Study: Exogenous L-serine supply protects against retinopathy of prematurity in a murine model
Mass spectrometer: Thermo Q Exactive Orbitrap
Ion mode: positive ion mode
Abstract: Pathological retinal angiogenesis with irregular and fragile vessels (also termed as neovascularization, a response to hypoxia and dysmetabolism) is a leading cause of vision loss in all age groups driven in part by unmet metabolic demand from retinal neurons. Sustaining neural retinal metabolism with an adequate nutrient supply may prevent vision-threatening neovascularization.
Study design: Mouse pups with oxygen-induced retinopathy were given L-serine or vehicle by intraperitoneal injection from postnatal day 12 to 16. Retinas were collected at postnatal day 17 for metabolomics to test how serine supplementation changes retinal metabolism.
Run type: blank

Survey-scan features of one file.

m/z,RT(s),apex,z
324.8445,9,2.8e4,-
174.1271,9,2.6e4,-
150.0908,9,1.5e4,-
112.0618,9,1.3e4,-
157.1330,9,1.3e4,-
128.9533,9,9.8e3,-
354.1611,9,9.6e3,-
369.2233,9,9.2e3,-
124.0585,9,9.2e3,-
138.0546,9,8.9e3,-
195.1372,9,8.7e3,-
142.0860,9,8.7e3,-
149.0956,9,7.9e3,-
159.1568,9,7.6e3,-
127.0724,9,6.5e3,-
151.0860,9,6.4e3,-
401.1509,9,6.3e3,-
343.1302,9,6.3e3,-
149.0704,9,6.2e3,-
167.1060,11,3.6e4,-
145.0131,11,3.2e4,-
536.1640,11,2.7e4,1
151.0958,11,2.2e4,-
202.1429,11,1.7e4,-
153.0905,11,1.3e4,-
123.0803,11,1.2e4,-
371.1616,11,1.2e4,-
73.0653,11,9.8e3,-
193.1427,11,9.5e3,-
107.0857,11,9.4e3,-
215.1568,11,8.8e3,-
229.2348,11,8.2e3,-
373.1197,11,8.1e3,-
209.1529,11,8.0e3,-
79.0216,11,6.4e3,-
200.2000,11,6.1e3,-
88.4714,11,6.0e3,-
194.8852,13,3.2e4,-
356.2896,13,2.9e4,-
97.0651,13,1.8e4,-
185.1166,13,1.8e4,-
357.1458,13,1.3e4,-
83.0496,13,9.3e3,-
214.2521,13,6.9e3,-
213.1840,13,6.8e3,-
196.8836,13,6.6e3,-
84.7693,13,6.5e3,-
139.0175,14,2.8e4,-
172.1690,14,9.7e3,-
139.0750,14,9.6e3,-
78.3694,14,7.7e3,-
140.0103,14,7.7e3,-
115.0502,14,7.5e3,-
123.1167,14,7.3e3,-
157.0854,14,6.3e3,-
228.2314,15,5.1e4,-
124.1118,15,7.5e3,-
198.1845,15,6.7e3,-
393.2960,15,6.4e3,-
303.2155,17,3.6e4,1
206.0240,17,1.5e4,-
217.1062,17,1.4e4,-
164.1358,17,1.0e4,-
135.1013,17,9.8e3,-
185.1530,17,9.8e3,-
385.1771,17,8.2e3,-
127.0751,17,7.4e3,-
109.0649,17,6.7e3,-
144.9496,18,3.1e4,-
124.0392,18,1.3e4,-
211.1320,18,6.9e3,-
139.1114,18,6.1e3,-
229.1427,19,9.4e3,-
114.1133,19,8.6e3,-
125.0959,19,7.7e3,-
364.2680,21,3.0e4,-
347.2417,21,2.9e4,-
213.1589,21,1.5e4,-
147.0121,21,1.4e4,-
156.1014,21,8.6e3,-
200.1274,21,7.4e3,-
168.0761,21,7.4e3,-
191.1101,21,6.8e3,-
177.1268,21,6.3e3,-
83.0860,22,1.0e4,-
141.0905,22,7.3e3,-
292.1200,22,7.1e3,-
151.1112,22,6.6e3,-
180.1588,22,6.6e3,-
345.0964,24,6.6e3,-
150.0262,24,6.3e3,-
227.1997,25,6.6e3,-
74.1087,26,1.5e4,-
365.0473,28,2.6e4,-
331.0629,28,1.7e4,-
74.0853,28,1.6e4,-
146.9483,28,1.2e4,-
184.1114,28,1.1e4,-
304.2471,28,9.9e3,-
123.0803,28,8.2e3,-
252.9963,28,7.9e3,-
240.0000,28,7.0e3,-
251.0458,28,6.5e3,-
320.2421,29,1.1e4,-
284.3301,29,1.1e4,-
144.1016,29,9.2e3,-
279.1006,29,7.9e3,-
224.0440,29,7.0e3,-
354.1634,29,6.9e3,-
550.2161,29,6.9e3,-
433.3301,29,6.7e3,-
162.1119,29,6.5e3,-
171.1001,29,6.3e3,-
87.0921,29,6.0e3,-
158.1171,30,1.8e4,-
114.1278,30,1.8e4,-
114.0692,30,9.3e3,-
247.1657,30,9.2e3,-
129.0544,30,8.2e3,-
135.1165,30,8.1e3,-
429.0109,30,7.3e3,-
287.2206,30,7.0e3,-
204.0430,30,6.5e3,-
169.1330,30,6.5e3,-
105.9535,32,5.2e4,-
273.0599,32,9.9e3,-
292.0738,32,6.3e3,-
78.3696,33,6.0e3,-
368.4238,34,6.3e3,-
169.0854,34,6.0e3,-
391.2830,36,1.1e4,-
372.1490,36,6.8e3,-
316.2836,36,6.4e3,-
387.1354,36,6.3e3,-
316.9777,37,1.5e4,-
230.1392,37,1.1e4,-
279.0107,37,7.3e3,-
141.0767,38,4.0e4,-
155.0923,38,3.4e4,-
103.0504,38,2.8e4,-
131.0813,38,2.6e4,-
159.1123,38,1.2e4,-
138.0578,38,9.9e3,-
235.0600,39,1.7e4,-
186.0575,42,1.1e4,-
196.8837,42,7.1e3,-
638.5699,42,6.8e3,-
550.6269,42,6.2e3,-
179.1059,43,7.5e3,-
292.0698,43,6.9e3,-
368.4238,45,6.0e3,-
91.0506,46,1.8e4,-
181.1077,47,5.5e4,-
131.0813,47,5.2e4,-
84.0449,47,5.2e4,-
115.0866,47,5.1e4,-
138.1023,47,5.0e4,-
126.1024,47,4.9e4,-
195.0869,47,4.9e4,-
142.0608,47,4.8e4,-
164.0926,47,4.6e4,-
175.0972,47,4.4e4,-
164.0814,47,4.3e4,-
142.0972,47,4.2e4,-
168.1126,47,4.2e4,-
183.0870,47,4.0e4,-
141.0655,47,3.9e4,-
176.0925,47,3.8e4,-
139.0612,47,3.8e4,-
139.0863,47,3.8e4,-
129.0657,47,3.7e4,-
191.0919,47,3.7e4,-
135.0662,47,3.6e4,-
150.0658,47,3.6e4,-
168.0761,47,3.5e4,-
111.0667,47,3.5e4,-
184.1074,47,3.5e4,-
127.0501,47,3.4e4,-
171.0871,47,3.4e4,-
158.0919,47,3.3e4,-
107.0606,47,3.3e4,-
161.0817,47,3.3e4,-
182.0918,47,3.0e4,-
187.0032,47,3.0e4,-
143.0813,47,2.7e4,-
127.0613,47,2.7e4,-
144.0765,47,2.7e4,-
120.0556,47,2.7e4,-
115.0502,47,2.7e4,-
202.1079,47,2.6e4,-
205.1075,47,2.5e4,-
145.0967,47,2.4e4,-
121.0760,47,2.4e4,-
185.1026,47,2.3e4,-
139.0499,47,2.0e4,-
93.0451,47,2.0e4,-
180.1124,47,1.9e4,-
204.1232,47,1.9e4,-
150.0770,47,1.7e4,-
129.1021,47,1.6e4,-
225.0973,47,1.5e4,-
153.0654,47,1.4e4,-
133.0758,47,1.2e4,-
173.0803,47,1.0e4,-
129.0768,47,7.8e3,-
282.0468,49,6.8e3,-
323.0004,50,1.3e4,-
193.1216,50,7.7e3,-
204.0136,50,6.3e3,-
259.1895,51,7.0e3,-
78.3690,51,7.0e3,-
144.9272,51,6.1e3,-
191.0727,53,7.5e3,-
429.0107,53,6.1e3,-
532.4381,54,1.5e4,-
228.1951,54,6.6e3,-
230.0528,55,1.7e4,-
307.0265,56,3.8e4,-
150.0262,56,6.9e3,-
200.0730,56,6.5e3,-
252.9963,56,6.0e3,-
194.1532,58,3.1e4,-
146.9473,58,1.6e4,-
75.0639,58,6.3e3,-
144.9500,59,3.5e4,-
279.2308,59,6.7e3,-
369.3503,60,6.2e3,-
178.1081,60,6.1e3,-
174.0868,60,6.0e3,-
155.0922,63,2.6e4,-
97.9916,63,1.4e4,-
97.0651,63,9.6e3,-
71.0609,63,9.3e3,-
118.0611,63,8.1e3,-
141.0906,66,6.3e3,-
145.0131,67,3.5e4,-
76.0762,68,6.2e3,-
93.0702,70,6.5e3,-
515.4115,71,7.4e3,-
159.1568,71,6.7e3,-
204.0430,71,6.1e3,-
154.0858,74,9.6e3,-
191.0538,75,1.3e4,-
113.0459,75,8.4e3,-
135.1013,75,6.7e3,-
155.0922,76,5.5e4,-
153.0766,76,5.4e4,-
165.1130,76,5.3e4,-
163.0973,76,5.2e4,-
170.0918,76,5.0e4,-
139.0975,76,4.9e4,-
165.0766,76,4.4e4,-
193.1078,76,4.3e4,-
99.0668,76,3.6e4,-
181.1077,76,3.5e4,-
164.0926,76,3.2e4,-
134.0710,76,3.1e4,-
126.1024,76,3.0e4,-
197.1025,76,2.9e4,-
138.1023,76,2.9e4,-
142.0972,76,2.8e4,-
124.0504,76,2.8e4,-
150.1021,76,2.8e4,-
131.0813,76,2.8e4,-
184.1075,76,2.7e4,-
150.0658,76,2.6e4,-
182.0917,76,2.5e4,-
168.0761,76,2.3e4,-
194.1029,76,2.3e4,-
161.0816,76,2.3e4,-
143.0813,76,2.3e4,-
176.0925,76,2.3e4,-
175.0972,76,2.2e4,-
220.1185,76,2.2e4,-
169.1079,76,2.2e4,-
164.0814,76,2.2e4,-
209.1025,76,2.2e4,-
178.1081,76,2.1e4,-
158.0919,76,2.0e4,-
206.1028,76,1.9e4,-
177.1130,76,1.9e4,-
177.0765,76,1.9e4,-
171.0871,76,1.8e4,-
180.0874,76,1.7e4,-
141.1019,76,1.5e4,-
154.0606,76,1.5e4,-
178.0969,76,1.5e4,-
205.1075,76,1.5e4,-
186.0866,76,1.3e4,-
181.0714,76,1.3e4,-
146.0920,76,1.3e4,-
111.0804,76,1.3e4,-
138.0771,76,1.2e4,-
130.0973,76,1.2e4,-
213.0973,76,1.1e4,-
210.0978,76,1.1e4,-
157.0715,76,1.1e4,-
153.0654,76,1.1e4,-
147.0759,76,8.0e3,-
124.0756,76,7.3e3,-
84.7702,76,6.9e3,-
86.0717,76,6.8e3,-
85.0513,76,6.3e3,-
238.9136,77,6.7e3,-
663.4521,79,1.3e4,-
118.0611,79,6.9e3,-
172.0419,79,6.3e3,-
123.9643,80,4.1e4,-
150.0263,80,7.8e3,-
109.0649,80,6.3e3,-
167.0177,81,1.3e4,-
78.3695,81,6.9e3,-
244.1899,81,6.1e3,-
207.1583,81,6.1e3,-
147.0548,83,1.2e4,-
396.9150,84,1.8e4,-
388.3409,84,1.6e4,-
721.6435,84,1.5e4,-
74.0856,84,1.3e4,-
447.3949,84,1.2e4,-
106.0527,84,1.0e4,-
379.2369,84,1.0e4,-
350.0755,84,9.8e3,-
84.7685,84,9.8e3,-
421.3342,84,9.5e3,-
469.9369,84,9.3e3,-
179.9773,84,8.7e3,-
222.0241,84,8.6e3,-
199.9846,84,8.6e3,-
304.2189,84,8.1e3,-
121.0107,84,7.4e3,-
236.9092,84,7.3e3,-
242.2832,84,7.0e3,-
273.0390,84,7.0e3,-
680.4787,84,6.9e3,-
372.1491,84,6.8e3,-
251.0458,84,6.6e3,-
638.5700,84,6.6e3,-
152.0701,84,6.6e3,-
231.0463,84,6.4e3,-
387.1353,84,6.2e3,-
191.1101,84,6.1e3,-
282.0469,84,6.1e3,-
245.0233,85,1.8e4,-
257.9542,85,1.1e4,-
219.0467,87,1.4e4,-
204.0136,87,7.8e3,-
114.1134,87,7.5e3,-
114.0697,87,6.2e3,-
416.3721,87,6.2e3,-
153.0766,90,5.3e4,-
99.0668,90,4.9e4,-
170.0919,90,4.8e4,-
124.0505,90,3.3e4,-
145.0141,90,3.1e4,-
197.1026,90,3.1e4,-
127.0500,90,3.0e4,-
141.0655,90,3.0e4,-
139.0975,90,2.9e4,-
252.1082,90,1.6e4,-
220.1186,90,1.5e4,-
129.0769,90,1.3e4,-
111.0801,90,1.1e4,-
178.0968,90,1.0e4,-
189.0015,90,9.6e3,-
204.1230,90,8.5e3,-
124.1119,90,7.9e3,-
121.0314,90,6.9e3,-
244.0919,90,6.5e3,-
203.0920,90,6.2e3,-
664.4557,91,6.6e3,-
141.0768,92,5.3e4,-
103.0504,92,5.0e4,-
167.0922,92,4.8e4,-
155.0922,92,4.3e4,-
142.0608,92,4.3e4,-
116.0819,92,4.3e4,-
179.0921,92,4.0e4,-
89.0350,92,4.0e4,-
91.0506,92,3.9e4,-
129.0657,92,3.5e4,-
144.9505,92,3.4e4,-
103.0868,92,3.3e4,-
183.0871,92,3.2e4,-
115.0502,92,3.1e4,-
165.0766,92,3.0e4,-
144.0765,92,3.0e4,-
139.0612,92,3.0e4,-
172.0711,92,3.0e4,-
131.0812,92,2.8e4,-
142.0972,92,2.7e4,-
158.0919,92,2.5e4,-
194.1030,92,2.4e4,-
168.0762,92,2.4e4,-
181.1077,92,2.4e4,-
157.0715,92,2.1e4,-
185.1026,92,1.9e4,-
113.0823,92,1.8e4,-
130.0973,92,1.6e4,-
133.0606,92,1.6e4,-
